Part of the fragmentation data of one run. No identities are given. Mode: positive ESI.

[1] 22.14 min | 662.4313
strong (>30%): 662.4318
medium (5-30%): 124.9922
weak (<5%): 97.0932 184.0744 308.2823 365.7541 396.1907 473.2228 479.3810 506.4085 572.3098 585.3427 656.9307 660.4206

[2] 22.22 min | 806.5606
strong (>30%): 806.5540
medium (5-30%): 98.9802 104.1002 124.9982 146.9720 184.0801 492.2462 623.5285 747.4717 748.4817 782.5540
weak (<5%): 526.3373 672.3531 749.4947

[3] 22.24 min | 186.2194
strong (>30%): 130.1552
medium (5-30%): 128.1375 131.0600
weak (<5%): 131.4480

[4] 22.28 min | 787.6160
strong (>30%): 787.6135
medium (5-30%): 124.9975 184.0755
weak (<5%): 95.0821 105.1016 265.2589 303.2753 314.2483 367.2501 634.4022 754.5559 772.6207 783.3130 785.5774

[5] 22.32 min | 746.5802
strong (>30%): 746.5767
medium (5-30%): 124.9946 184.0704 605.5436 606.5519 744.5936
weak (<5%): 98.9832 101.0912 104.1046 123.1080 207.1996 603.5143 607.5587 743.4840

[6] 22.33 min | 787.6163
strong (>30%): 787.6160
medium (5-30%): 125.0020 184.0754
weak (<5%): 104.1045 383.3147 423.4736 438.4627 538.3438 581.0927 605.3240 707.4312 732.5329 770.6579 782.5698

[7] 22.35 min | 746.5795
strong (>30%): 746.5745
medium (5-30%): 124.9952 184.0702 605.5419 606.5494 744.5704
weak (<5%): 104.0996 125.9932 135.1130 308.2834 309.1881 603.5201 607.5742 743.4968

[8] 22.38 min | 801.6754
strong (>30%): 745.4693 801.6832
medium (5-30%): 95.0769 97.0576 107.0766 124.9879 184.0834 313.2708 490.3180 621.4985 746.4545 746.6438 783.2542 783.5580

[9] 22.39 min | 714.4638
strong (>30%): 714.4643
weak (<5%): 98.9812 99.0766 124.9952 184.0756 267.9943 337.2608 341.2709 374.6676 378.7328 503.3056 522.8441 623.4972 712.3538

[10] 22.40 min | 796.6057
strong (>30%): 796.5989
medium (5-30%): 104.1038 124.9950 184.0836 526.3203 739.4828 740.4545
weak (<5%): 86.0899 135.9380 478.3215 492.4082 760.5759 781.6372 782.5532

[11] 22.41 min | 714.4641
strong (>30%): 714.4658
medium (5-30%): 124.9950
weak (<5%): 86.0854 104.1016 105.0669 105.1424 184.0726 330.3145 441.2353 496.3371 502.3539 502.6095 519.5233 528.7197

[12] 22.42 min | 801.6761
strong (>30%): 621.4812 745.4722 801.6761
medium (5-30%): 104.1154 109.0963 119.0839 313.2781 416.8392 526.3402 599.4857 746.4683 760.6002 782.5573 798.6468

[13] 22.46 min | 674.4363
strong (>30%): 674.4313
medium (5-30%): 184.0689
weak (<5%): 97.0601 100.9219 104.1072 109.0954 124.9918 171.9171 185.0678 459.2800 496.3239 658.5169 662.1391 672.5693

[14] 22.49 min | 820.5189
strong (>30%): 820.5265
medium (5-30%): 119.0848 136.1213 219.1212 526.3201 639.4305 642.4893 673.4320 762.4339 763.4090 764.6557 778.5961 782.5637 815.5945

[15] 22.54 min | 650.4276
strong (>30%): 633.3938 650.4305
medium (5-30%): 634.4072
weak (<5%): 98.9780 104.1043 105.1080 268.0108 273.0201 286.1826 353.3368 574.3647 590.4420 635.3890 648.5635

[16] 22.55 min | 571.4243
strong (>30%): 102.0808 124.9922 133.0794 274.1852 283.1686 297.3089 309.1932 342.3566 353.2241 371.2074 445.2727 466.8212 503.3076 513.2485

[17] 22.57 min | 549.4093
strong (>30%): 127.1371 133.0862 263.2025 283.1680 299.3328 309.1809 327.1863 341.3322 342.3609 343.3372 442.2435 503.2895 529.3100 547.3317

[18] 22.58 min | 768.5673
strong (>30%): 627.5231 628.5253 629.5320 768.5685
medium (5-30%): 109.0911 330.2851 341.3028 363.2785 754.5227 766.5556
weak (<5%): 95.0744 104.1035 184.0681 361.2729

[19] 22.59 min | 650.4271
strong (>30%): 633.3872 650.4318
medium (5-30%): 104.1010 184.0662 634.4015 635.4155
weak (<5%): 98.9776 125.0084 306.2777 310.2834 565.4452 632.4620 634.1812 648.4571

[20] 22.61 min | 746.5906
strong (>30%): 746.5900
medium (5-30%): 124.9933 184.0713 605.5452 606.5452 744.5711
weak (<5%): 104.0971 367.2607 504.3604 603.5311 607.5518 727.5847 742.5134 743.5606

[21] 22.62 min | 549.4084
strong (>30%): 97.0951 98.9780 133.0852 283.1562 298.3551 309.1772 327.2036 341.3264 351.1930 379.8083 384.7236 385.3654 503.2990 547.3513

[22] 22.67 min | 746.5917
strong (>30%): 746.5885
medium (5-30%): 104.1026 124.9970 184.0690 605.5458 744.5653
weak (<5%): 98.9805 603.5211 604.5281 606.5433 607.5538 655.3085 686.3859 743.5070

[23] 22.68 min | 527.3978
strong (>30%): 265.1536 309.1826 310.1873 327.1982 341.3087 353.2310 385.3567 415.2466 524.6012
medium (5-30%): 117.0835 133.0834 283.1662 342.3454 442.2653

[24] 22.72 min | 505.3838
strong (>30%): 365.2586 503.3134
medium (5-30%): 115.0881 117.0795 133.0851 307.1594 326.2148 333.1831 341.4175 363.2033 367.2643 375.1952 463.3637 487.2910

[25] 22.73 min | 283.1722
strong (>30%): 97.0927 133.0292 138.0500 205.0877 257.0505
medium (5-30%): 111.0855 127.9089

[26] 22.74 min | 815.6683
strong (>30%): 124.9936 577.5007 760.5768 798.5651
medium (5-30%): 98.9804 111.1109 407.2918 429.2295 505.2487 582.7467 677.4305 761.5900 782.5417 800.5952

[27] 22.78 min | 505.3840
strong (>30%): 97.0700 109.1054 265.2113 297.3142 359.2043 362.2019 364.7602 365.2606 366.2563 385.3718 397.2567 416.2601 488.2438 503.2993

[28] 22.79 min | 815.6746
strong (>30%): 760.5759 815.6772
medium (5-30%): 184.0639 371.0085 429.2369 522.4277 533.2761 584.4219 622.3129 627.5133 661.4388 759.5070 761.5653 782.5287

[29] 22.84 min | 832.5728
strong (>30%): 774.5034 832.5679
medium (5-30%): 86.0932 107.0958 149.1263 493.0486 543.2402 543.4679 577.4868 596.3701 650.5129 650.7224 652.5704 775.5349

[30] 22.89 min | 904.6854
strong (>30%): 288.0978 299.0582 300.0642 324.9852 382.0047 390.9568 430.0563 520.2256 549.5247 749.5654 786.5378 888.4954 889.6479 904.6912

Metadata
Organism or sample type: Homo sapiens
Mass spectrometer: micrOTOF-Q II
Clinical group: COVID-19 (SARS-CoV-2), hospitalized
Method: reverse phase C18, ESI positive, micrOTOF-Q II
Material: blood
Extract: acetonitrile-methanol (1:1)
Study: Randomized clinical trial for the treatment of moderate to severe cases of the disease caused by the new coronavirus-2019 with chloroquine and placebo versus chloroquine and colchicine
Keywords: SARS-CoV-2, Covid-19, chloroquine, colchicine, CoronaMassKB
